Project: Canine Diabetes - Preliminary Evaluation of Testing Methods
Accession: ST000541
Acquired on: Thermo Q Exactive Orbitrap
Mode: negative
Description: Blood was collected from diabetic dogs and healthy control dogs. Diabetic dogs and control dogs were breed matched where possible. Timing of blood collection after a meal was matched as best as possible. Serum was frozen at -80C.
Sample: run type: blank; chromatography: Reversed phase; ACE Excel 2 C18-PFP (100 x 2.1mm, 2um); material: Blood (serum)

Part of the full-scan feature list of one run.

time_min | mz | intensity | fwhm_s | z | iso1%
0.67 | 404.7756 | 1.8e6 | 2 | - | -
0.67 | 464.7314 | 1.6e6 | 2 | - | -
0.67 | 520.6933 | 1.5e6 | 2 | 1 | 19
0.67 | 406.7726 | 1.2e6 | 2 | - | -
0.67 | 402.7785 | 1.1e6 | 2 | - | -
0.67 | 206.9725 | 8.5e5 | 1 | - | -
0.67 | 164.9094 | 6.8e5 | 3 | - | -
0.67 | 646.6404 | 5.6e5 | 2 | 1 | 49
0.67 | 152.9784 | 4.9e5 | 1 | - | -
0.67 | 150.9828 | 4.4e5 | 1 | - | -
0.67 | 350.8111 | 4.2e5 | 2 | - | -
0.67 | 822.5134 | 3.7e5 | 2 | - | -
0.67 | 824.5102 | 3.5e5 | 2 | - | -
0.68 | 218.8739 | 8.6e6 | 3 | 1 | 2
0.68 | 222.8680 | 2.8e6 | 3 | - | -
0.68 | 460.7377 | 1.1e6 | 2 | - | -
0.68 | 576.6569 | 4.7e5 | 2 | - | -
0.68 | 609.6284 | 3.9e5 | 2 | - | -
0.68 | 462.7347 | 2.1e6 | 2 | - | -
0.68 | 578.6520 | 1.5e6 | 2 | 1 | 19
0.68 | 638.6076 | 8.5e5 | 2 | 1 | 37
0.68 | 524.6864 | 7.5e5 | 2 | - | -
0.68 | 814.4803 | 7.5e5 | 2 | 1 | 27
0.68 | 466.7284 | 7.3e5 | 2 | - | -
0.68 | 636.6133 | 6.1e5 | 2 | 1 | 47
0.68 | 698.5633 | 5.3e5 | 2 | - | -
0.68 | 756.5218 | 3.7e5 | 2 | 1 | 37
0.68 | 608.6318 | 3.4e5 | 2 | - | -
0.68 | 747.4918 | 3.3e5 | 2 | - | -
0.68 | 580.6486 | 1.8e6 | 2 | 1 | 14
0.68 | 574.6114 | 8.9e5 | 2 | - | -
0.68 | 812.4853 | 6.6e5 | 2 | 1 | 29
0.68 | 518.6996 | 5.1e5 | 2 | - | -
0.68 | 663.5717 | 4.5e5 | 2 | - | -
0.68 | 575.6352 | 4.4e5 | 2 | - | -
0.68 | 694.5714 | 4.1e5 | 1 | - | -
0.68 | 833.4295 | 3.9e5 | 2 | - | -
0.68 | 584.6417 | 3.8e5 | 2 | - | -
0.68 | 693.5480 | 3.6e5 | 2 | - | -
0.68 | 717.5134 | 3.5e5 | 2 | - | -
0.68 | 517.6760 | 3.5e5 | 2 | - | -
0.68 | 754.5249 | 3.4e5 | 2 | - | -
0.68 | 810.4812 | 3.2e5 | 2 | - | -
0.68 | 278.8295 | 1.6e7 | 2 | 1 | 1
0.68 | 276.8324 | 1.3e7 | 2 | - | -
0.68 | 338.7851 | 3.7e6 | 3 | - | -
0.68 | 282.8235 | 1.7e6 | 2 | - | -
0.68 | 340.7822 | 1.2e6 | 3 | - | -
0.68 | 633.5941 | 5.4e5 | 2 | - | -
0.68 | 662.5736 | 5.3e5 | 2 | - | -
0.68 | 605.6121 | 4.6e5 | 2 | - | -
0.68 | 656.5595 | 4.3e5 | 2 | - | -
0.68 | 603.6173 | 4.0e5 | 2 | - | -
0.68 | 606.6087 | 3.6e5 | 2 | 1 | 49
0.68 | 610.6265 | 3.4e5 | 2 | 1 | 60
0.69 | 570.6197 | 3.0e6 | 2 | - | -
0.69 | 568.6233 | 2.2e6 | 2 | 1 | 18
0.69 | 696.5670 | 6.6e5 | 2 | - | -
0.69 | 808.4449 | 6.5e5 | 2 | - | -
0.69 | 508.6701 | 5.6e5 | 3 | - | -
0.69 | 664.5690 | 4.2e5 | 2 | 1 | 61
0.69 | 749.5098 | 3.4e5 | 2 | - | -
0.69 | 748.4920 | 3.4e5 | 2 | - | -
0.69 | 803.4500 | 3.3e5 | 2 | - | -
0.69 | 654.5402 | 6.6e5 | 2 | - | -
0.69 | 599.6005 | 5.7e5 | 2 | - | -
0.69 | 657.5589 | 5.7e5 | 2 | - | -
0.69 | 800.4539 | 5.0e5 | 2 | - | -
0.69 | 684.5389 | 4.8e5 | 2 | - | -
0.69 | 745.4942 | 4.2e5 | 2 | - | -
0.69 | 862.4094 | 4.1e5 | 2 | - | -
0.69 | 634.5924 | 4.0e5 | 2 | - | -
0.69 | 691.5526 | 3.3e5 | 2 | - | -
0.69 | 689.5327 | 3.2e5 | 2 | - | -
0.69 | 280.8265 | 8.1e6 | 2 | - | -
0.69 | 336.7883 | 5.9e6 | 3 | - | -
0.69 | 334.7912 | 3.8e6 | 3 | - | -
0.69 | 512.6611 | 2.3e6 | 2 | 1 | 17
0.69 | 572.6160 | 2.0e6 | 2 | - | -
0.69 | 686.5381 | 9.3e5 | 2 | 1 | 51
0.69 | 658.5567 | 6.9e5 | 2 | - | -
0.69 | 690.5314 | 5.7e5 | 2 | - | -
0.69 | 659.5546 | 5.5e5 | 2 | 1 | 68
0.69 | 655.5384 | 4.9e5 | 2 | - | -
0.69 | 598.6034 | 4.7e5 | 2 | - | -
0.69 | 632.5732 | 4.6e5 | 2 | - | -
0.69 | 604.6149 | 4.4e5 | 2 | - | -
0.69 | 635.5893 | 4.2e5 | 2 | - | -
0.69 | 712.4991 | 3.9e5 | 2 | - | -
0.69 | 601.5938 | 3.8e5 | 2 | - | -
0.69 | 661.5726 | 3.3e5 | 2 | - | -
0.69 | 750.5048 | 3.3e5 | 2 | - | -
0.70 | 452.7057 | 3.2e6 | 3 | - | -
0.70 | 510.6648 | 2.0e6 | 2 | 1 | 27
0.70 | 804.4525 | 1.4e6 | 2 | - | -
0.70 | 628.5792 | 1.2e6 | 2 | 1 | 56
0.70 | 802.4575 | 1.1e6 | 2 | - | -
0.70 | 806.4491 | 1.1e6 | 2 | - | -
0.70 | 398.7408 | 8.9e5 | 3 | - | -
0.70 | 653.5424 | 7.9e5 | 2 | - | -
0.70 | 626.5845 | 6.5e5 | 2 | 1 | 65
0.70 | 566.6268 | 6.3e5 | 2 | - | -
0.70 | 507.6475 | 6.0e5 | 2 | - | -
0.70 | 600.5976 | 5.6e5 | 2 | - | -
0.70 | 746.4929 | 5.6e5 | 2 | - | -
0.70 | 571.6187 | 4.7e5 | 2 | - | -
0.70 | 716.5161 | 3.6e5 | 2 | - | -
0.70 | 454.7028 | 3.3e6 | 3 | - | -
0.70 | 394.7467 | 2.6e6 | 3 | - | -
0.70 | 396.7437 | 2.1e6 | 3 | - | -
0.70 | 456.6999 | 1.7e6 | 3 | - | -
0.70 | 450.7086 | 1.5e6 | 3 | - | -
0.70 | 392.7499 | 1.5e6 | 3 | - | -
0.70 | 625.5604 | 7.3e5 | 2 | - | -
0.70 | 594.5856 | 6.5e5 | 2 | - | -
0.70 | 458.6967 | 6.0e5 | 3 | - | -
0.70 | 741.4781 | 5.1e5 | 2 | - | -
0.70 | 744.4953 | 4.4e5 | 2 | - | -
0.70 | 799.4368 | 4.3e5 | 2 | - | -
0.70 | 516.6535 | 4.2e5 | 2 | - | -
0.70 | 565.6064 | 4.1e5 | 2 | - | -
0.70 | 864.4086 | 3.9e5 | 2 | 1 | 48
0.70 | 743.4813 | 3.5e5 | 2 | - | -
0.70 | 713.4986 | 3.5e5 | 2 | 1 | 72
0.70 | 595.5840 | 7.8e5 | 2 | - | -
0.70 | 596.5808 | 6.1e5 | 2 | 1 | 45
0.70 | 683.5198 | 5.7e5 | 2 | - | -
0.71 | 792.4256 | 3.2e6 | 1 | 1 | 27
0.71 | 590.5685 | 2.0e6 | 1 | - | -
0.71 | 649.5256 | 1.8e6 | 1 | - | -
0.71 | 650.5242 | 1.6e6 | 1 | 1 | 54
0.71 | 735.4652 | 1.0e6 | 1 | - | -
0.71 | 707.4849 | 9.5e5 | 1 | - | -
0.71 | 912.3372 | 7.9e5 | 1 | 1 | 38
0.71 | 824.4007 | 7.8e5 | 1 | - | -
0.71 | 825.3999 | 6.8e5 | 1 | - | -
0.71 | 764.4445 | 6.7e5 | 1 | - | -
0.71 | 856.3790 | 6.5e5 | 1 | - | -
0.71 | 705.4880 | 6.2e5 | 1 | - | -
0.71 | 822.4047 | 6.0e5 | 1 | - | -
0.71 | 910.3386 | 5.6e5 | 1 | 1 | 74
0.71 | 881.3609 | 5.2e5 | 1 | - | -
0.71 | 883.3581 | 5.0e5 | 1 | 1 | 73
0.71 | 704.4890 | 4.6e5 | 1 | - | -
0.71 | 733.4678 | 4.4e5 | 1 | - | -
0.71 | 532.6096 | 3.8e5 | 1 | - | -
0.71 | 531.6116 | 3.5e5 | 1 | - | -
0.71 | 880.3609 | 3.4e5 | 1 | - | -
0.71 | 268.8008 | 3.7e7 | 3 | - | -
0.71 | 270.7978 | 2.3e7 | 3 | - | -
0.71 | 266.8037 | 2.3e7 | 3 | - | -
0.71 | 210.8422 | 1.7e7 | 3 | - | -
0.71 | 208.8452 | 1.3e7 | 3 | - | -
0.71 | 326.7593 | 1.2e7 | 2 | - | -
0.71 | 328.7564 | 9.3e6 | 2 | - | -
0.71 | 212.8393 | 8.2e6 | 3 | - | -
0.71 | 272.7948 | 7.4e6 | 3 | - | -
0.71 | 560.5908 | 7.4e6 | 1 | 1 | 12
0.71 | 502.6326 | 6.8e6 | 1 | 1 | 19
0.71 | 444.6738 | 6.2e6 | 1 | - | -
0.71 | 324.7623 | 6.1e6 | 2 | - | -
0.71 | 442.6767 | 5.5e6 | 1 | - | -
0.71 | 386.7150 | 5.1e6 | 1 | - | -
0.71 | 558.5937 | 5.1e6 | 1 | 1 | 10
0.71 | 500.6354 | 5.0e6 | 1 | 1 | 28
0.71 | 794.4227 | 4.4e6 | 1 | 1 | 23
0.71 | 446.6709 | 4.2e6 | 1 | - | -
0.71 | 330.7534 | 4.0e6 | 2 | - | -
0.71 | 618.5495 | 3.5e6 | 1 | 1 | 55
0.71 | 564.5838 | 3.2e6 | 1 | - | -
0.71 | 678.5052 | 2.9e6 | 1 | 1 | 36
0.71 | 388.7121 | 2.7e6 | 1 | - | -
0.71 | 798.4163 | 2.4e6 | 1 | - | -
0.71 | 676.5084 | 2.4e6 | 1 | 1 | 52
0.71 | 440.6797 | 2.2e6 | 1 | - | -
0.71 | 506.6245 | 2.1e6 | 1 | - | -
0.71 | 648.5276 | 2.0e6 | 1 | - | -
0.71 | 622.5427 | 1.8e6 | 1 | - | -
0.71 | 448.6678 | 1.6e6 | 1 | - | -
0.71 | 498.6383 | 1.5e6 | 1 | 1 | 20
0.71 | 616.5525 | 1.5e6 | 1 | - | -
0.71 | 790.4286 | 1.5e6 | 1 | 1 | 21
0.71 | 647.5289 | 1.5e6 | 1 | - | -
0.71 | 556.5968 | 1.5e6 | 1 | - | -
0.71 | 591.5663 | 1.5e6 | 1 | - | -
0.71 | 589.5703 | 1.4e6 | 1 | - | -
0.71 | 274.7919 | 1.3e6 | 3 | - | -
0.71 | 736.4643 | 1.3e6 | 1 | - | -
0.71 | 566.5801 | 1.1e6 | 1 | - | -
0.71 | 674.5114 | 1.1e6 | 1 | 1 | 51
0.71 | 588.5719 | 1.1e6 | 1 | - | -
0.71 | 617.5508 | 1.1e6 | 1 | - | -
0.71 | 737.4622 | 1.0e6 | 1 | - | -
0.71 | 332.7505 | 1.0e6 | 2 | - | -
0.71 | 738.4615 | 9.9e5 | 1 | - | -
0.71 | 800.4119 | 9.6e5 | 1 | - | -
0.71 | 646.5304 | 9.6e5 | 1 | - | -
0.71 | 592.5638 | 9.5e5 | 1 | 1 | 50
0.71 | 852.3808 | 9.2e5 | 1 | 1 | 59
0.71 | 734.4669 | 9.1e5 | 1 | - | -
0.71 | 765.4432 | 8.4e5 | 1 | - | -
0.71 | 766.4415 | 8.0e5 | 1 | 1 | 63
0.71 | 682.4982 | 7.8e5 | 1 | - | -
0.71 | 706.4864 | 7.8e5 | 1 | - | -
0.71 | 823.4018 | 7.6e5 | 1 | - | -
0.71 | 708.4828 | 7.4e5 | 1 | - | -
0.71 | 763.4461 | 5.7e5 | 1 | - | -
0.71 | 850.3834 | 5.6e5 | 1 | 1 | 65
0.71 | 709.4820 | 5.5e5 | 1 | - | -
0.71 | 970.2960 | 5.3e5 | 1 | 1 | 46
0.71 | 587.5732 | 5.2e5 | 1 | - | -
0.71 | 882.3591 | 5.0e5 | 1 | - | -
0.71 | 645.5317 | 4.8e5 | 1 | - | -
0.71 | 505.6256 | 4.5e5 | 1 | - | -
0.71 | 968.2975 | 4.4e5 | 1 | 1 | 56
0.71 | 740.4593 | 4.1e5 | 1 | - | -
0.71 | 563.5838 | 3.7e5 | 1 | - | -
0.71 | 821.4047 | 3.6e5 | 1 | - | -
0.71 | 614.5554 | 3.4e5 | 1 | - | -
0.71 | 474.6517 | 3.4e5 | 1 | - | -
0.71 | 473.6534 | 3.4e5 | 1 | - | -
0.71 | 788.4317 | 3.3e5 | 1 | - | -
0.71 | 472.6545 | 3.2e5 | 1 | - | -
0.71 | 92.9276 | 7.2e7 | 4 | - | -
0.71 | 94.9246 | 4.7e7 | 4 | - | -
0.71 | 152.8836 | 3.0e7 | 3 | - | -
0.71 | 150.8866 | 2.4e7 | 3 | - | -
0.71 | 154.8807 | 9.7e6 | 3 | - | -
0.71 | 384.7180 | 5.4e6 | 1 | - | -
0.71 | 382.7210 | 2.4e6 | 1 | - | -
0.71 | 214.8363 | 1.8e6 | 3 | - | -
0.71 | 156.8776 | 1.1e6 | 3 | - | -
0.71 | 390.7090 | 8.8e5 | 1 | - | -
0.71 | 508.6213 | 5.9e5 | 1 | - | -
0.71 | 450.6651 | 3.9e5 | 1 | - | -
0.72 | 96.9217 | 7.9e6 | 4 | - | -
0.72 | 80.9744 | 1.7e7 | 5 | 1 | 1
0.73 | 170.8468 | 4.8e5 | 2 | - | -
0.73 | 168.8497 | 4.2e5 | 2 | 1 | 17
0.73 | 160.8421 | 8.1e6 | 2 | 1 | 2
0.73 | 164.8359 | 2.7e6 | 2 | 1 | 2
0.73 | 158.8466 | 4.9e5 | 2 | - | -
0.74 | 153.8685 | 3.2e5 | 2 | - | -
0.74 | 176.8368 | 3.9e5 | 3 | - | -
0.74 | 142.9909 | 3.4e5 | 2 | - | -
0.75 | 197.8078 | 1.9e7 | 6 | 1 | 2
0.75 | 195.8109 | 1.5e7 | 6 | - | -
0.75 | 201.8018 | 2.3e6 | 5 | 1 | 3
0.75 | 140.9939 | 7.9e5 | 2 | - | -
0.75 | 139.9975 | 3.8e5 | 2 | - | -
0.75 | 202.0017 | 1.2e6 | 2 | - | -
0.75 | 193.8155 | 9.3e5 | 6 | - | -
0.75 | 202.9981 | 1.6e6 | 2 | - | -
0.75 | 177.0018 | 1.3e6 | 3 | 1 | 2
0.75 | 176.0055 | 6.4e5 | 3 | - | -
0.76 | 196.8113 | 3.2e5 | 6 | - | -
0.77 | 132.9950 | 9.5e5 | 4 | - | -
0.78 | 204.9794 | 4.0e5 | 3 | 1 | 5
0.79 | 154.8984 | 8.8e5 | 6 | 1 | 1
0.79 | 146.9466 | 2.5e6 | 5 | 1 | 3
0.79 | 204.9050 | 3.8e5 | 4 | - | -
0.81 | 200.9651 | 4.5e6 | 31 | 1 | 5
0.81 | 110.9698 | 1.9e6 | 54 | 1 | 3
0.81 | 312.9423 | 8.2e5 | 9 | - | -
0.81 | 228.9599 | 4.2e5 | 66 | 1 | 7
0.81 | 72.9925 | 5.0e5 | 90 | 1 | 2
0.82 | 82.9537 | 6.5e5 | 1 | - | -
0.83 | 110.9754 | 3.8e5 | 2 | - | -
0.87 | 377.0853 | 8.5e5 | 2 | 1 | 12
0.87 | 431.1039 | 7.8e5 | 3 | 1 | 19
0.87 | 164.9271 | 4.9e5 | 24 | - | -
0.87 | 387.1141 | 7.6e5 | 3 | 1 | 14
0.88 | 118.9985 | 8.2e5 | 314 | 1 | 3
0.88 | 75.0082 | 4.3e5 | 3 | 1 | 1
0.91 | 133.0810 | 5.5e5 | 2 | 1 | 3
0.97 | 98.9487 | 3.6e5 | 3 | - | -
1.06 | 133.0142 | 7.4e5 | 3 | 1 | 4
1.12 | 112.9855 | 1.0e7 | 5 | 1 | 2
1.22 | 89.0237 | 6.4e6 | 2 | 1 | 4
1.22 | 157.0117 | 6.5e5 | 3 | 1 | 5
1.79 | 128.0353 | 1.6e6 | 3 | 1 | 5
1.88 | 116.0255 | 2.0e6 | 4 | - | -
1.88 | 191.0198 | 1.6e6 | 3 | 1 | 7
1.88 | 197.0396 | 6.1e7 | 4 | 1 | 0
1.88 | 309.0169 | 1.5e6 | 4 | 1 | 3
1.88 | 417.0687 | 8.0e5 | 3 | - | -
1.88 | 179.0293 | 4.7e5 | 3 | - | -
1.88 | 265.0270 | 4.3e5 | 4 | - | -
1.88 | 90.0181 | 3.6e5 | 3 | - | -
1.88 | 219.0216 | 3.2e5 | 4 | - | -
1.89 | 196.0365 | 1.6e6 | 4 | - | -
1.89 | 280.9920 | 3.3e5 | 4 | - | -
1.96 | 96.9598 | 4.7e5 | 30 | - | -
2.26 | 121.0327 | 2.3e6 | 3 | - | -
2.27 | 117.0192 | 3.9e5 | 4 | - | -
2.53 | 220.9393 | 1.3e6 | 316 | 1 | 6
4.60 | 218.9457 | 4.7e5 | 368 | - | -
4.62 | 88.9876 | 6.4e7 | 324 | - | -
4.65 | 262.9355 | 4.4e5 | 331 | - | -
4.73 | 306.9254 | 9.7e5 | 318 | - | -
4.79 | 90.9920 | 5.4e5 | 324 | - | -
4.98 | 116.9829 | 5.4e6 | 312 | - | -
4.98 | 89.9909 | 1.4e6 | 323 | - | -
5.17 | 156.9753 | 8.0e5 | 387 | - | -
5.31 | 178.9836 | 3.8e5 | 305 | - | -
5.88 | 100.0037 | 1.6e6 | 72 | - | -
6.08 | 85.0039 | 1.5e6 | 117 | - | -
6.08 | 72.9925 | 6.8e5 | 69 | - | -
6.23 | 130.0145 | 4.8e5 | 66 | - | -
6.27 | 170.0918 | 4.9e5 | 3 | 1 | 3
6.32 | 87.0084 | 4.4e5 | 552 | - | -
6.50 | 88.0037 | 9.1e5 | 97 | - | -
6.51 | 84.0087 | 4.4e5 | 80 | - | -
6.66 | 222.0962 | 3.7e5 | 2 | 1 | 16
6.88 | 222.0962 | 4.0e5 | 2 | 1 | 14
6.93 | 83.0246 | 1.1e6 | 121 | - | -
7.03 | 160.8420 | 4.3e5 | 88 | - | -
7.04 | 145.0506 | 1.7e6 | 2 | 1 | 6
7.08 | 162.8391 | 3.9e5 | 88 | - | -
7.20 | 96.9693 | 4.8e5 | 463 | - | -
7.29 | 132.8679 | 9.0e5 | 14 | - | -
7.30 | 134.8654 | 9.3e5 | 14 | - | -
7.57 | 157.0506 | 3.3e5 | 2 | 1 | 6
7.64 | 206.1013 | 4.8e6 | 2 | 1 | 15
7.64 | 274.0887 | 1.7e6 | 2 | 1 | 18
7.64 | 336.0592 | 4.6e5 | 2 | 1 | 20
7.80 | 218.1013 | 3.5e5 | 2 | 1 | 16
7.85 | 159.0662 | 6.7e5 | 2 | 1 | 7
8.06 | 165.0192 | 1.6e6 | 2 | 1 | 9
8.10 | 264.1067 | 6.9e5 | 2 | 1 | 16
8.11 | 218.1012 | 3.6e6 | 2 | 1 | 15
8.11 | 286.0887 | 5.2e5 | 2 | 1 | 18
8.11 | 180.9732 | 4.5e5 | 120 | - | -
8.23 | 186.1135 | 4.7e5 | 2 | 1 | 10
8.32 | 102.9566 | 4.6e5 | 127 | - | -
8.49 | 174.9560 | 4.9e6 | 204 | - | -
8.50 | 160.8421 | 2.3e6 | 1 | 1 | 2
8.50 | 164.8360 | 6.8e5 | 1 | - | -
8.51 | 322.0516 | 4.9e5 | 3 | 1 | 11
8.51 | 232.0825 | 1.0e8 | 2 | 1 | 10
8.51 | 158.0094 | 1.5e7 | 2 | 1 | 6
8.51 | 300.0698 | 3.3e6 | 2 | 1 | 12
8.51 | 487.1545 | 1.2e6 | 2 | 1 | 21
8.51 | 115.0034 | 1.1e6 | 2 | 1 | 5
8.51 | 114.0194 | 7.6e5 | 2 | 1 | 6
8.51 | 316.0347 | 7.4e5 | 2 | 1 | 13
8.51 | 290.0410 | 5.3e5 | 3 | 1 | 12
8.55 | 121.0295 | 3.4e5 | 3 | 1 | 5
8.56 | 173.0818 | 3.4e6 | 2 | 1 | 9
8.56 | 195.0637 | 3.7e5 | 2 | 1 | 8
8.57 | 164.9272 | 6.2e5 | 88 | - | -
8.59 | 212.9791 | 6.3e5 | 5 | 1 | 5
8.59 | 168.9893 | 6.3e5 | 5 | - | -
8.71 | 361.2231 | 5.1e5 | 3 | 1 | 19
8.75 | 171.0663 | 8.4e5 | 5 | 1 | 8
9.01 | 361.2230 | 5.6e5 | 5 | 1 | 20
9.19 | 319.1297 | 5.8e5 | 2 | 1 | 18
9.22 | 187.0974 | 7.3e6 | 2 | 1 | 10
9.22 | 209.0793 | 7.3e5 | 2 | 1 | 10
9.26 | 242.9432 | 5.3e5 | 88 | - | -
9.45 | 214.1448 | 3.2e5 | 2 | 1 | 11
9.85 | 201.1131 | 1.2e6 | 2 | 1 | 11
9.88 | 106.0409 | 3.5e5 | 1 | 1 | 6
9.93 | 102.9566 | 5.0e5 | 87 | - | -
9.97 | 347.1245 | 4.0e5 | 3 | 1 | 19
9.97 | 141.0495 | 4.9e6 | 3 | 1 | 8
9.97 | 140.0432 | 4.2e5 | 2 | - | -
9.99 | 137.0244 | 5.9e5 | 3 | 1 | 8
9.99 | 338.0775 | 6.4e5 | 4 | - | -
9.99 | 410.0764 | 8.9e5 | 3 | 1 | 18
10.00 | 160.8420 | 1.0e6 | 3 | - | -
10.00 | 162.8391 | 9.8e5 | 3 | - | -
10.00 | 164.8362 | 3.2e5 | 2 | - | -
10.00 | 107.0495 | 5.4e5 | 2 | 1 | 7
10.00 | 245.0561 | 3.9e5 | 2 | 1 | 7
10.00 | 163.0400 | 3.0e6 | 2 | 1 | 11
10.00 | 316.0954 | 1.9e6 | 2 | 1 | 17
10.00 | 886.3357 | 4.9e5 | 2 | 1 | 49
10.00 | 880.3187 | 3.4e5 | 2 | 1 | 54
10.00 | 645.1969 | 3.3e5 | 2 | 1 | 33
10.00 | 206.0457 | 1.2e8 | 2 | 1 | 11
10.00 | 280.1188 | 1.1e8 | 2 | 1 | 16
10.00 | 561.2449 | 1.8e7 | 2 | 1 | 31
10.00 | 583.2268 | 7.3e6 | 2 | 1 | 31
10.00 | 348.1062 | 4.4e6 | 3 | 1 | 18
10.00 | 119.0502 | 2.4e6 | 2 | 1 | 9
10.00 | 326.1245 | 7.3e5 | 2 | 1 | 21
10.00 | 378.0951 | 4.4e5 | 2 | 1 | 17
10.01 | 405.9915 | 4.5e5 | 2 | - | -
10.01 | 228.1601 | 3.4e5 | 2 | 1 | 18
10.03 | 173.1181 | 5.4e5 | 3 | 1 | 10
10.03 | 416.0936 | 4.3e5 | 4 | 1 | 19
10.03 | 319.1296 | 2.9e6 | 4 | 1 | 18
10.05 | 164.9272 | 5.4e5 | 83 | 1 | 3
10.06 | 242.9432 | 5.0e5 | 83 | - | -
10.25 | 106.0409 | 5.4e5 | 1 | 1 | 5
10.29 | 196.0250 | 2.4e6 | 8 | 1 | 9
10.29 | 319.1296 | 7.3e5 | 2 | 1 | 18
10.30 | 106.0409 | 4.4e5 | 2 | 1 | 5
10.44 | 215.1286 | 7.2e5 | 2 | 1 | 13
